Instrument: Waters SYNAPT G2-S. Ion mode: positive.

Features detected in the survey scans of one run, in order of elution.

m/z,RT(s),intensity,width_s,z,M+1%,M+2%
773.6050,1446,5.7e2,29,-,-,-
354.2829,1446,4.0e2,49,-,-,-
782.1448,1450,1.2e3,69,1,53,-
845.7054,1450,1.1e3,41,-,-,-
813.6081,1450,9.7e2,24,-,-,-
410.1859,1450,8.1e2,144,-,-,-
517.3447,1450,7.2e2,41,-,-,-
844.6640,1450,6.6e2,29,-,-,-
829.6786,1450,5.8e2,54,-,-,-
322.7137,1450,5.5e2,46,-,-,-
837.2436,1455,5.9e2,49,-,-,-
368.8602,1455,4.9e2,95,-,-,-
731.5357,1455,4.9e2,37,-,-,-
817.6312,1455,4.7e2,37,-,-,-
832.6859,1458,1.2e3,57,-,-,-
678.4767,1458,6.0e2,37,-,-,-
344.8159,1458,4.2e2,29,-,-,-
848.7669,1458,3.9e2,32,-,-,-
846.7084,1463,5.7e2,29,-,-,-
805.4119,1463,4.8e2,24,-,-,-
278.1073,1463,3.9e2,53,-,-,-
332.2121,1463,3.7e2,42,-,-,-
838.6068,1466,3.8e2,29,-,-,-
786.6089,1471,4.1e2,32,-,-,-
783.1474,1483,6.4e2,32,-,-,-
